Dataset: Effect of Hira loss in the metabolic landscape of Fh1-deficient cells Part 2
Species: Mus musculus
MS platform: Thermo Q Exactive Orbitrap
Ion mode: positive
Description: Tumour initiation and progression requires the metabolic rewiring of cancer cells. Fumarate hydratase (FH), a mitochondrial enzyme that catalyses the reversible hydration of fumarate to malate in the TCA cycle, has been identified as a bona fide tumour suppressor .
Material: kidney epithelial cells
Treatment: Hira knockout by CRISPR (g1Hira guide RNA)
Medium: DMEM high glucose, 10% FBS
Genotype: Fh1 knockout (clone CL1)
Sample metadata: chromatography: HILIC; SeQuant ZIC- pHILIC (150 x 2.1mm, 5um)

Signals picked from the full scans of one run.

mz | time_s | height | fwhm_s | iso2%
156.131 | 609 | 1.8e5 | 14 | -
300.202 | 609 | 1.6e5 | 4 | -
570.179 | 609 | 1.6e5 | 10 | -
130.044 | 610 | 1.0e6 | 7 | -
98.984 | 610 | 6.3e5 | 14 | -
95.060 | 610 | 5.1e5 | 25 | -
191.040 | 610 | 3.8e5 | 7 | -
325.127 | 610 | 3.1e5 | 15 | -
186.124 | 610 | 2.1e5 | 20 | -
171.061 | 610 | 2.0e5 | 15 | -
405.172 | 610 | 1.8e5 | 6 | -
146.092 | 611 | 6.0e5 | 9 | -
315.127 | 611 | 4.6e5 | 6 | -
380.146 | 611 | 3.8e5 | 6 | -
402.128 | 611 | 3.0e5 | 9 | -
151.096 | 611 | 2.8e5 | 4 | -
364.702 | 611 | 2.7e5 | 14 | -
381.145 | 613 | 6.6e5 | 10 | -
185.032 | 613 | 3.5e5 | 6 | -
205.143 | 613 | 3.1e5 | 55 | -
130.009 | 614 | 9.7e5 | 6 | -
388.254 | 614 | 5.4e5 | 16 | -
405.209 | 614 | 5.0e5 | 14 | -
97.040 | 614 | 3.3e5 | 4 | -
91.988 | 614 | 1.3e5 | 5 | -
152.032 | 615 | 5.6e5 | 24 | -
316.126 | 615 | 2.6e5 | 12 | -
130.041 | 616 | 1.4e6 | 6 | -
147.090 | 616 | 1.4e6 | 7 | -
147.062 | 616 | 1.2e6 | 15 | -
130.063 | 616 | 1.2e6 | 7 | -
147.101 | 616 | 1.0e6 | 14 | -
147.054 | 616 | 1.0e6 | 7 | -
80.049 | 616 | 3.0e5 | 19 | -
147.050 | 617 | 8.8e5 | 15 | -
130.027 | 617 | 6.0e5 | 6 | -
112.039 | 617 | 5.5e5 | 7 | -
130.073 | 617 | 5.3e5 | 7 | -
125.071 | 617 | 2.8e5 | 16 | -
90.091 | 619 | 5.6e5 | 7 | -
107.060 | 619 | 2.6e5 | 9 | -
85.028 | 619 | 2.3e5 | 11 | -
84.042 | 619 | 2.1e5 | 14 | -
585.283 | 620 | 1.8e5 | 11 | -
85.048 | 621 | 1.3e6 | 14 | -
810.130 | 621 | 8.3e5 | 10 | -
85.052 | 621 | 4.3e5 | 11 | -
172.073 | 621 | 2.4e5 | 16 | -
130.064 | 622 | 1.3e6 | 12 | -
130.008 | 622 | 1.0e6 | 7 | -
82.065 | 622 | 1.7e5 | 7 | -
130.039 | 624 | 8.7e5 | 8 | -
309.129 | 624 | 7.1e5 | 8 | -
130.067 | 625 | 1.1e6 | 14 | -
126.022 | 625 | 5.7e5 | 5 | -
360.160 | 625 | 4.8e5 | 21 | -
148.061 | 625 | 2.9e5 | 5 | -
151.048 | 626 | 1.1e6 | 22 | -
87.055 | 626 | 4.0e5 | 5 | -
74.096 | 627 | 9.1e5 | 19 | -
190.119 | 627 | 8.4e5 | 10 | -
185.032 | 627 | 3.8e5 | 13 | -
116.034 | 627 | 2.8e5 | 8 | -
130.030 | 627 | 2.3e5 | 9 | -
315.127 | 629 | 5.1e5 | 14 | -
286.151 | 629 | 4.1e5 | 11 | -
250.051 | 629 | 3.7e5 | 13 | -
195.122 | 629 | 3.5e5 | 5 | -
100.039 | 629 | 1.3e5 | 11 | -
246.181 | 630 | 8.1e5 | 9 | -
222.170 | 630 | 2.4e5 | 6 | -
288.253 | 630 | 2.3e5 | 10 | -
131.081 | 630 | 2.2e5 | 6 | -
367.164 | 631 | 7.7e5 | 20 | -
72.044 | 631 | 4.5e5 | 6 | -
418.052 | 631 | 3.4e5 | 11 | -
250.047 | 631 | 2.6e5 | 10 | -
163.053 | 631 | 2.6e5 | 21 | -
235.080 | 631 | 2.3e5 | 8 | -
273.051 | 632 | 1.1e6 | 11 | -
212.104 | 632 | 6.5e5 | 20 | -
416.055 | 632 | 3.8e5 | 9 | -
484.139 | 632 | 3.2e5 | 9 | -
128.071 | 632 | 3.0e5 | 17 | -
82.053 | 632 | 2.1e5 | 6 | -
123.040 | 632 | 1.8e5 | 24 | -
193.133 | 632 | 1.6e5 | 5 | -
127.086 | 632 | 1.6e5 | 20 | -
141.113 | 634 | 3.8e5 | 25 | -
212.062 | 634 | 3.2e5 | 21 | -
492.280 | 634 | 2.7e5 | 11 | -
536.165 | 634 | 2.7e5 | 16 | -
257.149 | 634 | 2.0e5 | 11 | -
234.043 | 634 | 1.5e5 | 13 | -
520.332 | 635 | 3.2e5 | 20 | -
168.044 | 635 | 2.7e5 | 9 | -
113.107 | 635 | 2.6e5 | 13 | -
304.161 | 635 | 2.6e5 | 14 | -
472.265 | 635 | 2.1e5 | 9 | -
116.071 | 635 | 2.1e5 | 10 | -
146.081 | 635 | 1.6e5 | 16 | -
361.221 | 635 | 1.4e5 | 17 | -
116.107 | 635 | 1.3e5 | 31 | -
441.102 | 635 | 1.3e5 | 6 | -
230.186 | 636 | 6.9e5 | 11 | -
100.112 | 636 | 2.7e5 | 21 | -
111.066 | 636 | 1.9e5 | 14 | -
122.027 | 636 | 1.8e5 | 10 | -
258.145 | 636 | 1.6e5 | 10 | -
191.128 | 636 | 1.5e5 | 16 | -
252.067 | 636 | 1.3e5 | 11 | -
462.157 | 638 | 1.0e6 | 13 | -
329.174 | 638 | 5.6e5 | 10 | -
100.076 | 638 | 4.6e5 | 19 | -
235.634 | 638 | 4.1e5 | 10 | -
365.206 | 638 | 1.6e5 | 24 | -
224.128 | 638 | 1.4e5 | 16 | -
136.112 | 638 | 1.4e5 | 36 | -
147.071 | 639 | 7.5e5 | 9 | -
877.217 | 639 | 2.0e5 | 6 | -
425.178 | 639 | 1.8e5 | 19 | -
263.106 | 639 | 1.6e5 | 15 | -
245.150 | 639 | 1.5e5 | 11 | -
325.056 | 639 | 1.3e5 | 9 | -
172.116 | 640 | 7.8e5 | 49 | -
101.060 | 640 | 6.4e5 | 16 | -
688.113 | 640 | 6.3e5 | 10 | -
288.074 | 640 | 2.5e5 | 6 | -
394.189 | 640 | 2.3e5 | 19 | -
174.992 | 640 | 2.3e5 | 30 | -
97.040 | 640 | 2.3e5 | 24 | -
142.086 | 640 | 2.1e5 | 15 | -
208.162 | 640 | 1.8e5 | 17 | -
213.122 | 640 | 1.8e5 | 22 | -
147.029 | 640 | 1.7e5 | 11 | -
152.049 | 640 | 1.4e5 | 9 | -
172.097 | 640 | 1.3e5 | 11 | -
333.569 | 641 | 1.3e6 | 10 | -
74.014 | 641 | 2.8e5 | 9 | -
830.860 | 641 | 2.7e5 | 8 | -
351.113 | 641 | 2.3e5 | 19 | -
74.013 | 641 | 2.3e5 | 9 | -
401.194 | 641 | 2.1e5 | 11 | -
117.091 | 641 | 2.0e5 | 14 | -
177.054 | 641 | 1.5e5 | 17 | -
138.066 | 641 | 1.3e5 | 16 | -
270.148 | 643 | 8.2e5 | 15 | -
382.200 | 643 | 4.1e5 | 16 | -
822.684 | 643 | 3.9e5 | 22 | -
822.308 | 643 | 3.6e5 | 5 | -
329.091 | 643 | 3.5e5 | 7 | -
822.432 | 643 | 2.3e5 | 9 | -
721.266 | 643 | 2.2e5 | 10 | -
130.036 | 643 | 2.1e5 | 10 | -
168.069 | 643 | 2.0e5 | 16 | -
399.144 | 643 | 1.9e5 | 7 | -
288.149 | 643 | 1.7e5 | 13 | -
436.149 | 643 | 1.6e5 | 11 | -
402.040 | 643 | 1.5e5 | 9 | -
266.123 | 643 | 1.4e5 | 11 | -
146.165 | 644 | 9.8e5 | 64 | -
144.982 | 644 | 7.0e5 | 40 | -
350.121 | 644 | 5.3e5 | 29 | -
117.066 | 644 | 3.4e5 | 14 | -
157.074 | 644 | 3.3e5 | 24 | -
276.155 | 644 | 2.9e5 | 14 | -
156.070 | 644 | 2.5e5 | 16 | -
801.407 | 644 | 2.4e5 | 6 | -
323.144 | 644 | 2.2e5 | 7 | -
455.253 | 644 | 1.7e5 | 7 | -
655.154 | 644 | 1.6e5 | 7 | -
317.137 | 644 | 1.6e5 | 6 | -
213.094 | 645 | 1.1e6 | 29 | -
389.177 | 645 | 4.4e5 | 11 | -
391.284 | 645 | 2.9e5 | 24 | -
378.133 | 645 | 2.3e5 | 11 | -
158.081 | 645 | 2.1e5 | 25 | -
186.124 | 645 | 1.8e5 | 9 | -
120.065 | 646 | 1.2e6 | 34 | -
244.165 | 646 | 7.3e5 | 11 | -
212.181 | 646 | 4.8e5 | 10 | -
146.980 | 646 | 3.8e5 | 36 | -
466.769 | 646 | 3.4e5 | 14 | -
721.565 | 646 | 2.8e5 | 16 | -
332.185 | 646 | 1.8e5 | 26 | -
215.023 | 646 | 1.6e5 | 25 | -
115.075 | 646 | 1.6e5 | 24 | -
542.068 | 647 | 6.4e5 | 12 | -
469.070 | 647 | 4.5e5 | 16 | -
308.241 | 647 | 3.7e5 | 20 | -
889.392 | 647 | 3.6e5 | 15 | -
541.161 | 647 | 2.1e5 | 11 | -
439.210 | 647 | 1.9e5 | 14 | -
162.076 | 647 | 1.6e5 | 15 | -
118.061 | 649 | 1.2e6 | 10 | -
136.062 | 649 | 1.2e6 | 21 | -
259.113 | 649 | 1.0e6 | 6 | -
194.117 | 649 | 8.9e5 | 54 | -
219.097 | 649 | 5.3e5 | 7 | -
831.362 | 649 | 4.3e5 | 10 | -
